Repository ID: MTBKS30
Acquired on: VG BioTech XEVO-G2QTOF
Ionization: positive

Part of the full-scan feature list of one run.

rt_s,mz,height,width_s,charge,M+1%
620,283.264,9.3e2,8,-,-
621,142.124,5.5e2,8,1,16
621,141.985,4.5e2,1,-,-
621,90.506,8.2e2,5,-,-
623,90.510,4.5e2,1,-,-
623,142.121,4.3e2,2,-,-
626,163.040,5.0e2,4,-,-
627,112.520,4.7e2,3,-,-
627,130.050,6.6e2,8,-,-
627,283.268,4.7e2,1,-,-
627,255.210,4.8e2,1,-,-
628,90.507,9.2e2,4,-,-
628,173.132,5.9e2,3,-,-
629,223.990,6.8e2,7,-,-
629,184.986,9.7e2,2,-,-
629,283.265,8.4e2,4,-,-
630,130.051,6.1e2,4,-,-
631,184.989,8.6e2,2,-,-
631,113.017,5.2e2,2,-,-
633,283.267,8.1e2,1,1,13
633,223.986,4.3e2,2,-,-
636,283.264,7.9e2,4,-,-
637,91.504,4.6e2,1,-,-
638,283.266,6.6e2,1,-,-
638,223.989,6.0e2,5,-,-
640,130.051,4.3e2,1,-,-
642,112.519,4.5e2,2,-,-
642,283.268,6.1e2,1,-,-
643,90.507,8.7e2,4,-,-
644,186.983,6.3e2,1,-,-
644,113.017,6.0e2,1,-,-
644,184.986,1.1e3,8,-,-
645,111.521,9.4e2,3,-,-
645,91.504,4.5e2,1,-,-
646,186.978,4.7e2,1,-,-
647,267.272,6.8e2,1,-,-
648,283.265,1.2e3,1,-,-
649,524.380,5.1e2,1,-,-
649,283.262,1.2e3,1,-,-
649,524.371,1.0e3,2,-,-
650,255.230,5.8e2,2,-,-
651,255.234,4.7e2,2,-,-
651,524.374,7.9e2,4,-,-
651,263.236,7.8e2,2,-,-
651,459.304,4.2e2,1,-,-
651,280.263,1.2e3,0,-,-
652,570.591,6.8e2,0,-,-
652,223.987,4.5e2,1,-,-
652,263.240,6.2e2,1,-,-
652,153.127,5.6e2,1,-,-
653,249.257,5.2e2,0,-,-
653,102.128,4.4e2,2,-,-
653,255.232,8.5e2,6,-,-
653,223.990,4.5e2,5,-,-
653,149.021,4.5e2,1,-,-
653,279.233,5.8e2,2,-,-
653,482.409,5.3e2,1,-,-
653,281.253,9.4e2,1,-,-
653,465.380,5.0e2,1,-,-
653,317.212,4.8e2,2,-,-
653,354.410,4.6e2,2,-,-
654,547.367,5.3e2,2,-,-
654,281.248,1.3e3,5,-,-
654,591.396,5.0e2,2,-,-
654,263.240,7.0e2,3,-,-
654,297.241,6.4e2,4,-,-
654,265.253,5.9e2,5,-,-
654,503.346,4.5e2,2,-,-
654,466.409,5.2e2,5,-,-
654,459.314,6.5e2,2,-,-
656,459.306,8.4e2,5,-,-
656,153.128,7.5e2,7,-,-
656,482.406,7.0e2,3,-,-
656,438.377,5.8e2,3,-,-
656,377.327,1.3e3,8,-,-
656,249.257,7.4e2,3,-,-
656,317.207,6.7e2,2,-,-
656,658.508,6.0e2,3,-,-
656,415.280,5.3e2,3,1,38
656,280.268,4.7e2,3,-,-
656,279.233,1.0e3,3,-,-
656,435.286,5.5e2,1,-,-
656,352.324,1.0e3,3,-,-
656,163.111,6.8e2,3,-,-
656,526.423,5.8e2,1,-,-
656,149.024,8.9e2,4,-,-
656,381.242,1.1e3,3,-,-
656,382.249,6.4e2,3,-,-
656,299.200,7.0e2,1,-,-
656,581.393,5.6e2,1,-,-
656,618.425,1.2e3,2,1,32
656,171.149,8.4e2,4,-,-
656,614.485,4.8e2,3,-,-
656,343.228,4.3e2,1,-,-
657,233.152,6.4e2,1,-,-
657,383.260,1.0e3,2,1,29
657,438.382,6.1e2,1,-,-
657,167.107,9.0e2,2,-,-
657,581.410,5.9e2,1,-,-
657,291.195,5.5e2,3,-,-
657,315.199,5.0e2,4,-,-
657,395.259,5.0e2,1,-,-
657,435.291,9.6e2,1,1,26
657,316.204,6.1e2,3,-,-
657,591.386,4.9e2,5,-,-
657,570.456,5.3e2,5,-,-
657,635.425,5.7e2,2,1,23
657,343.226,5.3e2,1,-,-
657,597.396,4.7e2,1,-,-
657,526.433,7.1e2,4,-,-
657,299.205,6.2e2,1,-,-
657,233.154,7.7e2,1,-,-
657,438.376,5.8e2,1,-,-
657,421.357,5.5e2,2,-,-
657,503.333,7.8e2,4,-,-
657,249.262,7.8e2,1,-,-
658,149.022,1.0e3,1,-,-
658,235.136,5.5e2,2,-,-
658,600.422,1.1e3,1,-,-
658,627.662,7.5e2,3,-,-
658,482.403,7.3e2,1,-,-
658,465.383,4.4e2,1,-,-
658,235.132,4.2e2,1,-,-
658,897.633,6.4e2,2,1,57
658,626.647,6.4e2,0,-,-
658,149.024,1.3e3,5,-,-
658,421.346,4.9e2,1,1,41
658,633.430,4.4e2,1,1,44
659,482.407,9.8e2,2,-,-
659,184.135,7.3e2,4,-,-
659,421.352,7.2e2,1,-,-
659,415.286,6.8e2,4,-,-
659,466.416,4.7e2,1,-,-
659,897.642,5.3e2,2,-,-
659,195.123,4.9e2,1,-,-
659,371.257,5.2e2,1,-,-
659,110.021,6.7e2,1,-,-
659,465.375,5.3e2,1,-,-
659,265.251,4.3e2,1,-,-
660,333.304,5.7e2,1,-,-
660,637.305,9.1e2,1,1,29
660,626.677,4.9e2,2,-,-
660,459.302,4.8e2,1,-,-
660,549.171,4.7e2,2,-,-
660,284.267,1.2e3,8,-,-
660,279.232,7.1e2,2,-,-
660,598.628,4.8e2,2,-,-
660,163.111,4.5e2,1,-,-
660,171.150,7.7e2,4,-,-
660,421.352,5.9e2,2,-,-
660,179.070,5.7e2,2,-,-
660,391.286,5.2e2,2,-,-
660,459.312,5.2e2,1,-,-
660,637.287,6.5e2,2,-,-
660,136.022,4.3e2,3,-,-
661,626.662,5.8e2,2,-,-
661,636.260,4.5e2,1,-,-
661,763.230,5.7e2,2,-,-
661,235.183,4.4e2,1,-,-
661,778.249,1.0e3,1,-,-
661,763.250,4.2e2,1,-,-
661,710.210,1.0e3,1,1,33
661,333.299,5.0e2,2,-,-
661,297.239,4.5e2,1,-,-
661,284.270,8.3e2,2,-,-
661,637.258,5.5e2,2,-,-
661,694.197,4.3e2,1,-,-
661,752.217,6.4e2,2,-,-
661,224.164,6.4e2,1,-,-
661,637.270,5.8e2,1,-,-
661,354.408,5.2e2,2,-,-
661,268.269,4.4e2,1,-,-
661,279.227,4.3e2,1,-,-
662,731.140,9.1e2,2,1,48
662,778.273,5.3e2,2,-,-
662,282.253,4.4e2,2,-,-
662,710.200,5.0e2,2,-,-
662,391.290,4.5e2,3,1,41
662,110.023,4.4e2,1,-,-
662,441.264,7.3e2,1,-,-
662,731.124,4.9e2,1,-,-
662,184.134,7.9e2,3,-,-
662,171.138,6.1e2,3,-,-
662,315.251,4.2e2,1,1,34
663,207.158,6.8e2,1,-,-
663,693.194,6.2e2,1,-,-
663,268.083,4.2e2,1,-,-
663,315.254,5.5e2,1,-,-
663,224.166,6.2e2,2,-,-
663,441.258,8.3e2,1,-,-
663,356.350,5.6e2,2,-,-
663,591.388,4.4e2,1,-,-
663,377.337,4.4e2,2,-,-
663,284.264,4.3e2,1,-,-
663,525.232,4.6e2,1,-,-
663,255.235,4.6e2,4,-,-
663,356.355,8.1e2,3,1,22
663,609.293,6.4e2,1,-,-
664,354.411,6.7e2,2,-,-
664,609.271,6.5e2,1,-,-
